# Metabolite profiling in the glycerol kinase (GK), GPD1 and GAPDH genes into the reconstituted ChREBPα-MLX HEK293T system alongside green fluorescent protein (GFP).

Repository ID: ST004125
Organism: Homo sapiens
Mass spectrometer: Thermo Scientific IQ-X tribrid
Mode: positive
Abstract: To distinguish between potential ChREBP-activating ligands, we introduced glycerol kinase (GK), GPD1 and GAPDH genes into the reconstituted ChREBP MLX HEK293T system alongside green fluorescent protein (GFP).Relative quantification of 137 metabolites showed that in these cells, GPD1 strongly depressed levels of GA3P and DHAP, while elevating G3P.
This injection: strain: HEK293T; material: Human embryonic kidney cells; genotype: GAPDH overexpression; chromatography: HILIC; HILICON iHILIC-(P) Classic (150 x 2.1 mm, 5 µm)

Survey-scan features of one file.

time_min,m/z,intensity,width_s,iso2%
10.59,228.083,3.5e4,17,-
10.61,424.103,3.9e5,8,-
10.61,266.116,9.3e4,17,-
10.61,267.108,3.8e4,16,-
10.64,122.071,1.2e5,17,-
10.64,387.261,4.2e4,13,-
10.66,350.229,4.5e4,13,-
10.66,353.004,4.0e4,10,-
10.72,482.138,6.1e4,11,-
10.72,192.123,5.6e4,14,-
10.74,309.166,5.8e4,19,-
10.77,405.010,5.2e5,10,3
10.77,598.069,2.6e5,10,5
10.77,364.204,2.1e5,8,-
10.77,618.998,1.2e5,10,-
10.77,422.037,8.9e4,10,-
10.77,603.024,6.4e4,8,-
10.77,581.042,6.3e4,6,-
10.88,406.146,3.8e4,10,-
10.90,392.131,3.5e4,8,-
10.96,563.979,6.1e5,8,15
10.96,545.968,4.2e5,10,16
10.96,561.953,1.1e5,11,-
10.96,562.995,5.8e4,8,-
10.96,390.960,4.5e4,10,-
10.96,152.057,3.8e4,11,-
10.96,583.925,3.8e4,11,-
10.98,114.070,3.5e4,64,-
11.01,399.901,3.7e4,13,-
11.04,203.142,6.2e4,16,-
11.04,177.103,4.8e4,29,-
11.06,204.148,1.5e5,11,-
11.06,158.129,5.9e4,13,-
11.09,160.076,1.1e5,29,-
11.09,203.162,8.3e4,14,-
11.09,147.113,7.6e4,21,-
11.17,137.071,6.4e4,16,-
11.20,198.209,1.0e5,172,-
11.20,371.266,8.8e4,11,-
11.20,238.637,5.1e4,13,-
11.20,186.137,4.8e4,11,-
11.22,188.176,2.2e5,35,-
11.25,248.143,2.3e5,13,4
11.28,338.526,6.0e4,10,-
11.28,144.928,3.5e4,30,-
11.28,345.250,3.4e4,11,-
11.30,146.165,7.9e4,29,-
11.38,233.655,2.5e5,13,-
11.38,819.149,4.5e4,21,-
11.38,744.499,3.6e4,16,-
11.41,130.086,2.0e5,13,-
11.41,744.682,8.2e4,14,-
11.41,744.773,6.0e4,13,-
11.41,160.902,6.0e4,32,-
11.41,819.049,5.7e4,13,-
11.41,94.930,5.3e4,34,-
11.41,190.158,3.7e4,11,-
11.41,144.139,3.7e4,11,-
11.41,991.062,3.7e4,10,-
11.44,744.864,6.3e4,11,-
11.44,189.168,5.3e4,10,-
11.44,189.170,5.2e4,10,-
11.44,744.591,4.7e4,13,-
11.44,176.876,4.5e4,32,-
11.44,819.249,4.0e4,16,-
11.44,909.831,3.5e4,14,-
11.49,220.647,1.2e5,14,-
11.52,475.054,6.1e4,8,-
11.52,116.073,5.6e4,14,-
11.54,115.087,6.4e5,17,-
11.54,214.647,2.2e5,11,-
11.54,244.166,4.0e4,11,-
11.54,174.124,3.9e4,10,-
11.57,70.065,1.5e5,24,-
11.57,857.372,4.8e4,30,-
11.60,191.139,9.1e4,14,-
11.60,85.076,5.8e4,17,-
11.60,714.979,5.5e4,33,-
11.60,779.976,3.5e4,27,-
11.62,322.100,8.3e4,8,-
11.62,322.095,5.0e4,8,-
11.62,228.113,4.9e4,13,-
11.62,228.110,4.5e4,11,-
11.62,952.746,3.5e4,11,-
11.62,322.049,3.5e4,6,-
11.65,665.130,4.3e5,8,-
11.65,286.056,3.3e5,8,-
11.65,367.136,2.8e5,9,-
11.65,681.103,2.8e5,6,-
11.65,276.072,2.8e5,8,-
11.65,194.085,1.9e5,16,-
11.65,258.061,1.4e5,8,-
11.65,779.521,1.1e5,25,-
11.65,703.085,8.2e4,9,-
11.65,260.186,7.9e4,9,-
11.65,425.141,7.2e4,6,-
11.65,719.059,7.1e4,9,-
11.65,857.472,6.4e4,19,-
11.65,540.144,6.4e4,6,-
11.65,571.122,6.4e4,9,-
11.65,228.087,6.1e4,13,-
11.65,148.061,5.9e4,11,-
11.65,228.089,5.8e4,13,-
11.65,80.519,5.6e4,8,-
11.65,660.174,5.6e4,6,-
11.65,240.051,4.9e4,8,-
11.65,80.520,4.8e4,8,-
11.65,952.412,4.3e4,14,-
11.65,492.183,4.2e4,6,-
11.65,212.056,3.9e4,8,-
11.65,172.121,3.8e4,14,-
11.65,857.170,3.6e4,19,-
11.65,779.247,3.5e4,19,-
11.67,250.051,3.9e5,13,9
11.67,343.235,1.5e5,13,-
11.67,190.108,1.3e5,13,-
11.67,779.612,1.3e5,25,-
11.67,779.429,1.2e5,14,-
11.67,714.728,1.2e5,29,-
11.67,779.338,9.1e4,14,-
11.67,779.794,8.3e4,17,-
11.67,397.990,6.7e4,13,-
11.67,587.126,6.4e4,9,-
11.67,571.152,6.1e4,9,-
11.67,857.572,6.0e4,27,-
11.67,779.885,5.8e4,19,-
11.67,555.148,5.7e4,9,-
11.67,232.041,3.4e4,13,-
11.70,714.645,1.6e5,27,-
11.70,266.056,1.5e5,13,-
11.70,714.561,1.1e5,25,-
11.70,779.703,1.0e5,22,-
11.70,250.082,7.4e4,16,-
11.70,382.016,6.8e4,13,-
11.70,234.077,6.7e4,16,-
11.70,714.394,3.5e4,35,-
11.73,179.129,6.7e5,13,-
11.73,122.081,3.8e4,100,-
11.73,421.175,3.5e4,50,-
11.75,373.246,9.6e4,13,-
11.75,714.478,6.8e4,27,-
11.75,298.188,4.9e4,11,-
11.78,187.127,8.7e4,168,-
11.81,715.062,4.3e4,24,-
11.81,857.272,4.1e4,29,-
11.91,213.640,2.7e5,13,-
11.91,72.081,1.1e5,85,-
11.94,144.102,2.2e5,13,-
11.97,485.309,6.2e4,10,-
11.99,188.140,2.2e5,11,22
11.99,428.038,5.2e4,8,-
11.99,98.097,5.2e4,14,-
12.02,199.132,1.0e5,13,-
12.15,255.098,3.1e5,18,-
12.15,186.124,9.2e4,13,-
12.18,160.902,9.5e4,37,-
12.18,146.165,9.3e4,39,-
12.18,144.928,5.6e4,37,-
12.24,176.876,6.1e4,40,-
12.37,278.863,1.6e5,10,-
12.37,300.845,6.0e4,10,-
12.37,316.819,4.9e4,11,-
12.40,262.889,6.9e4,10,-
12.40,274.960,5.9e4,10,-
12.42,157.170,1.4e5,74,-
12.42,424.969,3.4e4,8,-
12.42,387.013,3.4e4,8,-
12.56,216.632,3.0e5,13,-
12.56,130.089,1.4e5,13,-
12.58,99.092,3.6e5,9,-
12.58,194.085,2.9e5,22,6
12.58,147.120,1.5e5,14,-
12.58,147.118,1.3e5,14,-
12.58,147.106,1.3e5,13,-
12.58,207.051,1.0e5,13,-
12.58,223.025,6.3e4,13,-
12.58,130.091,5.3e4,13,-
12.58,340.191,4.3e4,17,-
12.61,358.201,5.0e5,14,5
12.61,129.102,4.3e5,13,-
12.61,185.069,3.0e5,13,9
12.61,100.076,1.4e5,24,-
12.61,169.095,7.3e4,9,-
12.61,191.077,6.5e4,14,-
12.61,101.107,5.6e4,13,-
12.61,228.087,5.6e4,16,-
12.61,207.092,3.3e4,17,-
12.64,273.654,3.9e5,11,-
12.64,147.108,1.4e5,14,-
12.64,148.110,1.3e5,14,-
12.64,85.065,1.2e5,16,-
12.64,117.102,8.0e4,24,-
12.64,228.089,6.1e4,16,-
12.64,250.082,5.6e4,24,-
12.64,174.124,5.3e4,14,-
12.64,130.092,5.2e4,13,-
12.64,82.065,5.0e4,16,-
12.64,130.082,5.0e4,9,-
12.64,234.077,4.9e4,25,-
12.64,228.113,4.5e4,25,-
